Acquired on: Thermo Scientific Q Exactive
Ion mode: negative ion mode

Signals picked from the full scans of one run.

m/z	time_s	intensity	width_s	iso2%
156.018	64	4.6e4	10	-
258.975	64	1.1e5	16	-
302.928	64	8.7e4	14	-
276.978	64	7.8e4	16	-
344.975	64	5.9e4	15	-
199.954	64	5.0e4	14	-
356.915	64	4.7e4	13	-
297.959	64	4.0e4	21	-
424.912	64	4.0e4	10	-
242.961	65	5.5e4	10	-
241.001	70	8.3e4	15	-
108.022	70	5.2e4	7	-
300.968	74	1.2e5	56	-
276.931	75	1.6e5	21	-
336.898	75	1.0e5	87	-
312.908	75	9.4e4	18	-
258.921	75	9.1e4	77	-
330.919	75	7.8e4	22	38
380.905	75	6.8e4	18	-
222.991	75	6.6e4	49	-
118.918	75	5.2e4	38	-
339.927	76	1.1e5	7	-
183.037	76	8.1e4	5	-
357.938	76	4.6e4	5	-
356.171	77	1.4e5	59	-
150.002	77	1.1e5	21	-
121.072	77	6.4e4	5	-
108.022	77	5.5e4	16	-
168.030	77	4.4e4	29	-
157.087	77	1.5e5	23	-
171.102	77	1.4e5	24	-
169.087	77	1.4e5	18	-
239.060	77	1.0e5	23	-
114.020	77	7.4e4	25	-
227.087	77	6.3e4	15	-
128.035	77	6.1e4	25	-
137.035	77	6.0e4	22	-
225.124	77	5.0e4	12	-
99.046	77	5.0e4	16	-
389.291	77	4.2e4	28	-
183.102	77	4.1e4	21	-
146.966	78	2.4e5	5	-
132.868	78	1.6e5	6	-
167.836	78	1.2e5	6	-
103.015	78	1.0e5	3	-
125.097	78	6.8e4	18	-
143.071	79	1.8e5	21	-
105.038	79	1.2e5	16	-
151.040	79	1.2e5	16	-
169.833	79	9.6e4	6	-
134.865	79	9.0e4	6	-
109.041	79	9.0e4	30	-
74.024	79	6.2e4	23	-
206.942	79	5.9e4	25	-
165.041	79	5.7e4	15	-
156.066	79	4.5e4	25	-
111.020	79	1.5e5	20	-
72.009	79	5.7e4	85	-
88.004	79	5.2e4	31	-
90.019	79	5.0e4	18	-
167.065	80	1.3e5	19	-
92.034	80	1.2e5	16	-
185.118	80	6.1e4	19	-
100.004	80	6.0e4	18	-
171.020	80	5.3e4	23	-
120.987	81	5.8e4	12	-
141.017	83	3.5e5	72	-
142.051	83	5.0e4	29	-
164.072	83	4.9e4	15	-
156.991	86	8.6e4	53	-
121.072	88	5.3e4	16	-
236.953	88	4.8e4	70	-
286.912	93	4.4e4	41	-
235.953	96	4.0e5	73	-
208.934	96	3.2e5	49	-
210.931	97	1.3e5	56	-
232.979	98	5.8e4	81	-
313.931	108	4.7e4	41	-
298.943	117	3.0e5	8	4
489.277	117	1.5e5	8	-
239.997	117	1.5e5	14	-
98.949	118	5.2e4	21	-
473.282	120	1.5e5	10	-
98.956	120	5.0e4	10	-
217.976	120	4.1e4	10	-
309.174	121	6.8e4	9	-
220.968	121	5.2e4	10	-
265.148	121	3.3e5	9	5
200.986	121	1.8e5	11	-
215.997	121	1.5e5	11	-
218.979	121	1.2e5	9	-
485.282	122	4.1e5	8	4
187.007	122	7.7e4	8	-
339.200	123	3.3e5	8	4
172.991	124	4.0e5	10	5
250.145	124	1.0e5	10	-
328.065	124	4.9e4	9	-
353.200	124	4.1e4	9	-
224.002	124	6.4e4	11	-
158.987	124	5.3e4	11	-
315.137	125	4.2e5	8	-
297.153	125	3.7e5	8	3
148.906	125	4.9e4	10	-
212.002	126	4.2e4	14	-
179.038	126	2.9e5	50	-
283.110	126	1.5e5	7	-
230.997	126	5.8e4	11	-
227.997	126	5.4e4	11	-
230.013	127	6.8e4	12	-
229.959	128	1.0e5	11	-
188.002	128	5.5e4	11	-
213.964	128	4.9e4	12	-
156.012	129	4.4e4	10	-
126.950	129	4.2e4	12	-
243.992	130	2.4e5	12	5
300.870	130	5.4e4	20	-
224.997	130	4.1e4	11	-
126.859	130	4.1e4	18	-
239.013	131	2.9e5	9	5
311.034	131	4.2e4	9	-
217.017	132	1.4e5	8	-
188.905	132	6.7e4	28	-
259.969	132	5.9e4	11	-
126.953	134	1.2e5	3	-
203.002	134	8.3e4	10	-
186.041	134	5.5e4	10	-
239.129	135	1.3e5	6	-
195.139	135	4.1e4	6	-
126.953	136	1.4e5	8	-
248.080	136	1.2e5	6	-
194.906	139	1.1e5	67	-
181.017	139	8.3e4	7	-
82.954	140	1.4e5	13	-
137.024	140	9.2e4	14	-
118.918	140	6.3e4	18	-
84.951	140	5.3e4	13	-
246.008	141	3.2e5	13	-
171.012	141	6.5e4	14	-
327.233	143	2.8e5	6	-
295.609	143	6.4e4	8	-
339.327	143	4.4e4	5	-
263.013	143	4.5e4	9	-
329.248	144	9.5e4	5	-
278.000	144	7.8e4	83	-
311.295	145	3.9e5	5	-
150.056	145	5.1e4	20	-
110.958	146	1.9e5	5	-
567.535	146	6.8e4	4	-
177.996	146	6.7e4	5	-
305.248	146	5.1e4	6	-
297.280	146	4.8e4	6	-
179.038	146	4.0e5	29	-
149.009	146	2.1e5	2	-
343.285	146	1.9e5	5	-
379.252	146	1.7e5	5	-
168.066	146	5.0e4	14	-
247.899	146	4.4e4	11	-
327.181	146	4.3e4	7	-
269.248	147	4.2e5	5	-
73.029	147	3.5e5	73	-
539.504	147	1.4e5	4	-
138.056	147	1.2e5	9	-
209.129	147	5.5e4	5	-
161.108	147	4.2e4	85	-
351.221	147	2.9e5	5	-
91.022	147	2.4e5	3	-
339.927	147	1.1e5	16	-
134.894	147	1.0e5	29	-
105.046	147	6.4e4	99	-
200.119	147	5.8e4	99	-
393.241	147	5.1e4	7	-
357.938	147	5.1e4	16	-
258.240	147	4.9e4	5	-
107.050	147	4.6e4	8	-
511.472	148	2.2e5	4	-
224.028	148	1.9e5	2	-
167.037	148	1.6e5	3	-
124.984	148	8.1e4	17	-
287.611	148	7.6e4	5	-
277.217	148	5.9e4	5	-
968.223	148	5.9e4	7	-
301.238	148	5.8e4	5	-
309.170	148	4.9e4	6	-
391.289	148	4.8e4	37	-
254.030	148	4.8e4	5	-
417.904	148	4.1e4	14	-
253.217	149	1.7e5	6	-
256.105	149	1.4e5	5	-
275.045	149	4.2e4	9	-
241.217	150	4.5e5	5	-
91.022	150	4.1e5	4	-
114.936	150	3.3e5	16	-
146.966	150	3.0e5	18	-
163.040	150	2.5e5	6	-
149.024	150	1.8e5	8	-
301.217	150	1.5e5	11	-
915.598	150	8.2e4	7	-
256.365	150	7.9e4	5	-
277.181	150	6.0e4	5	-
969.223	150	5.3e4	6	-
